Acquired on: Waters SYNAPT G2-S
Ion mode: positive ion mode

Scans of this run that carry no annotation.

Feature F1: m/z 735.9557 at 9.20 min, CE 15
peak_mz & Relative intensity [%] \\
735.9517 & 92 \\
734.1763 & 51 \\
730.9432 & 50 \\
728.0325 & 60 \\
720.9197 & 41 \\
715.3408 & 59 \\
705.9534 & 49 \\
702.3809 & 47 \\
687.5986 & 66 \\
683.5439 & 100 \\
682.3074 & 51 \\
676.6886 & 46 \\
662.6616 & 57 \\
643.2496 & 55 \\
634.5903 & 45 \\
631.9451 & 54 \\
615.6900 & 41 \\
603.9649 & 47 \\
600.8995 & 46 \\
593.2375 & 57 \\
587.5558 & 59 \\
562.2041 & 43 \\
547.2654 & 42 \\
542.9449 & 56 \\
522.7674 & 41 \\
470.3832 & 42 \\
188.1111 & 55 \\
110.0711 & 62 \\

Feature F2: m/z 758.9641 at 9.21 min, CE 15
peak_mz & Relative intensity [%] \\
757.4042 & 60 \\
757.3618 & 54 \\
757.3280 & 57 \\
756.8651 & 51 \\
753.3124 & 76 \\
751.3494 & 80 \\
751.0246 & 67 \\
749.3248 & 56 \\
745.3717 & 100 \\
738.0810 & 63 \\
734.0127 & 79 \\
728.3997 & 54 \\
727.8373 & 94 \\
725.0607 & 53 \\
724.3556 & 60 \\
714.7017 & 51 \\
689.3618 & 56 \\
672.2719 & 63 \\
666.6575 & 51 \\
647.3646 & 57 \\
635.0352 & 72 \\
632.5703 & 60 \\
626.2349 & 58 \\
556.7561 & 51 \\
508.2517 & 70 \\
245.1284 & 54 \\
226.1176 & 55 \\
155.0798 & 62 \\

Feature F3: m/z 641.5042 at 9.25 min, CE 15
peak_mz & Relative intensity [%] \\
623.4343 & 30 \\
621.3034 & 31 \\
614.8029 & 38 \\
603.4070 & 36 \\
590.8003 & 48 \\
589.2322 & 30 \\
581.6158 & 33 \\
577.2400 & 29 \\
569.3090 & 36 \\
538.6198 & 29 \\
521.2806 & 34 \\
428.1575 & 31 \\
418.2277 & 39 \\
361.1321 & 30 \\
341.1488 & 30 \\
307.1455 & 33 \\
275.0966 & 54 \\
275.0866 & 79 \\
257.0776 & 29 \\
237.1353 & 29 \\
195.1111 & 37 \\
167.0857 & 37 \\
159.0791 & 34 \\
149.0587 & 100 \\
136.0754 & 50 \\
121.0668 & 53 \\
121.0617 & 30 \\
114.0558 & 47 \\

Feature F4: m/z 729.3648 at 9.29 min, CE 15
peak_mz & Relative intensity [%] \\
729.3638 & 100 \\
727.3820 & 28 \\
724.0696 & 29 \\
717.1175 & 36 \\
714.4117 & 84 \\
714.3738 & 55 \\
700.6938 & 42 \\
700.6717 & 29 \\
699.7962 & 28 \\
696.8576 & 33 \\
694.3277 & 32 \\
683.7357 & 31 \\
671.0034 & 29 \\
665.2609 & 33 \\
663.7014 & 29 \\
565.9360 & 28 \\
519.9525 & 30 \\
508.2574 & 36 \\
465.3295 & 30 \\
417.2149 & 36 \\
373.1777 & 28 \\
351.1685 & 28 \\
319.1476 & 35 \\
296.7361 & 38 \\
258.1475 & 34 \\
169.0968 & 44 \\
139.0871 & 42 \\
102.0558 & 42 \\

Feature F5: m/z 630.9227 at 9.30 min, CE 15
peak_mz & Relative intensity [%] \\
630.9283 & 68 \\
629.3121 & 100 \\
620.5767 & 27 \\
617.9152 & 27 \\
600.7994 & 21 \\
590.7919 & 31 \\
586.9250 & 25 \\
585.0629 & 21 \\
583.1498 & 31 \\
581.7633 & 27 \\
578.0558 & 28 \\
572.8064 & 25 \\
572.7764 & 21 \\
572.1740 & 35 \\
545.3665 & 22 \\
487.9149 & 21 \\
451.2332 & 26 \\
429.1342 & 21 \\
367.1111 & 24 \\
355.1945 & 23 \\
283.1391 & 25 \\
234.1365 & 44 \\
141.1051 & 26 \\
140.1217 & 22 \\
129.1038 & 75 \\
129.0643 & 26 \\
110.0710 & 24 \\
104.0528 & 24 \\

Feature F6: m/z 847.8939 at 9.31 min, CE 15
peak_mz & Relative intensity [%] \\
847.8967 & 100 \\
846.3725 & 17 \\
842.1605 & 11 \\
841.6733 & 11 \\
825.7006 & 13 \\
824.7003 & 10 \\
823.7925 & 13 \\
820.5839 & 12 \\
820.3423 & 13 \\
819.6324 & 11 \\
814.3856 & 18 \\
805.1204 & 12 \\
796.4525 & 13 \\
792.0676 & 14 \\
763.8878 & 12 \\
763.6389 & 10 \\
708.8851 & 12 \\
706.9312 & 14 \\
704.9722 & 18 \\
694.9859 & 15 \\
656.3419 & 10 \\
621.3592 & 19 \\
464.7755 & 10 \\
270.1118 & 11 \\
226.1196 & 15 \\
200.1435 & 11 \\
164.0320 & 15 \\
129.1065 & 15 \\

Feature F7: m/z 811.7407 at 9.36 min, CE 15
peak_mz & Relative intensity [%] \\
811.7335 & 83 \\
808.5934 & 88 \\
808.4333 & 54 \\
806.7316 & 47 \\
806.4116 & 56 \\
806.0745 & 72 \\
801.8453 & 42 \\
796.8845 & 51 \\
793.0944 & 42 \\
790.3876 & 57 \\
786.7430 & 67 \\
774.8854 & 48 \\
766.7335 & 43 \\
761.3404 & 76 \\
754.0910 & 46 \\
752.0185 & 42 \\
746.3260 & 44 \\
745.9282 & 48 \\
713.8159 & 43 \\
699.8689 & 46 \\
671.2559 & 58 \\
619.9951 & 44 \\
612.7695 & 41 \\
607.7567 & 43 \\
570.2898 & 49 \\
199.1055 & 42 \\
171.1135 & 62 \\
129.1026 & 100 \\

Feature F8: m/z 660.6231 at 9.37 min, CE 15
peak_mz & Relative intensity [%] \\
654.8033 & 60 \\
649.3016 & 70 \\
645.3170 & 45 \\
639.2650 & 76 \\
631.5985 & 74 \\
631.3306 & 96 \\
629.8571 & 57 \\
628.5989 & 46 \\
627.3369 & 86 \\
627.2862 & 61 \\
622.9913 & 74 \\
577.8270 & 61 \\
576.2993 & 70 \\
573.2828 & 55 \\
572.4990 & 55 \\
561.5211 & 47 \\
556.2703 & 42 \\
535.5502 & 45 \\
490.2706 & 47 \\
417.9713 & 50 \\
348.1237 & 55 \\
266.1257 & 51 \\
222.1250 & 55 \\
209.0940 & 50 \\
155.0822 & 43 \\
129.1022 & 97 \\
120.0809 & 57 \\
110.0727 & 100 \\

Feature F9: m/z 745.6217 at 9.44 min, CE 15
peak_mz & Relative intensity [%] \\
745.6284 & 78 \\
743.9894 & 54 \\
743.3536 & 76 \\
742.0980 & 63 \\
741.7661 & 55 \\
741.6763 & 56 \\
734.7887 & 78 \\
732.7166 & 71 \\
730.6619 & 86 \\
726.8078 & 55 \\
725.9615 & 55 \\
715.3491 & 74 \\
714.6583 & 61 \\
712.1286 & 54 \\
709.8549 & 56 \\
699.6584 & 59 \\
699.6246 & 70 \\
689.1769 & 100 \\
685.7656 & 70 \\
671.8018 & 60 \\
657.9442 & 59 \\
644.9991 & 53 \\
631.8289 & 53 \\
624.6539 & 67 \\
185.0914 & 65 \\
136.0731 & 73 \\
129.1035 & 98 \\
110.0718 & 56 \\

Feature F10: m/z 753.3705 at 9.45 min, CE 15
peak_mz & Relative intensity [%] \\
753.3647 & 100 \\
751.4012 & 45 \\
748.7330 & 27 \\
748.0355 & 30 \\
747.7127 & 23 \\
747.6709 & 28 \\
747.1810 & 26 \\
746.3804 & 25 \\
745.5204 & 24 \\
745.3577 & 25 \\
744.3118 & 26 \\
739.0070 & 31 \\
729.3596 & 23 \\
724.3437 & 50 \\
724.3293 & 41 \\
718.1185 & 25 \\
714.0131 & 23 \\
707.6677 & 25 \\
698.8173 & 43 \\
697.3425 & 30 \\
684.3267 & 36 \\
682.8648 & 45 \\
612.9237 & 25 \\
599.2816 & 25 \\
547.0062 & 25 \\
433.1823 & 29 \\
226.1192 & 30 \\
129.1049 & 51 \\

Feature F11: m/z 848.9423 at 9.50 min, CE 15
peak_mz & Relative intensity [%] \\
848.9526 & 100 \\
847.4412 & 20 \\
847.3776 & 14 \\
847.3631 & 12 \\
845.4872 & 18 \\
844.9485 & 20 \\
844.7311 & 17 \\
844.7089 & 22 \\
844.4539 & 20 \\
844.1957 & 24 \\
843.9827 & 18 \\
820.3524 & 14 \\
820.0810 & 23 \\
814.6691 & 12 \\
808.3903 & 12 \\
800.9255 & 12 \\
791.0681 & 17 \\
764.6174 & 14 \\
758.0608 & 21 \\
757.3896 & 58 \\
757.0640 & 18 \\
757.0468 & 15 \\
714.3400 & 16 \\
655.3364 & 14 \\
535.2861 & 15 \\
129.1048 & 20 \\
110.0712 & 26 \\

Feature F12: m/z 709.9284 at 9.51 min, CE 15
peak_mz & Relative intensity [%] \\
708.3650 & 13 \\
708.2019 & 18 \\
707.5175 & 11 \\
707.4986 & 12 \\
706.9116 & 11 \\
705.0726 & 11 \\
704.9430 & 17 \\
695.4780 & 11 \\
690.7821 & 12 \\
661.7351 & 31 \\
661.1398 & 14 \\
657.7362 & 16 \\
656.1484 & 14 \\
655.9474 & 33 \\
652.3336 & 19 \\
646.5616 & 20 \\
635.3254 & 14 \\
596.2690 & 10 \\
572.2435 & 14 \\
548.2515 & 11 \\
436.2125 & 13 \\
240.1342 & 11 \\
226.1171 & 23 \\
185.0924 & 15 \\
136.0752 & 14 \\
129.1028 & 100 \\
120.0793 & 11 \\
110.0724 & 29 \\
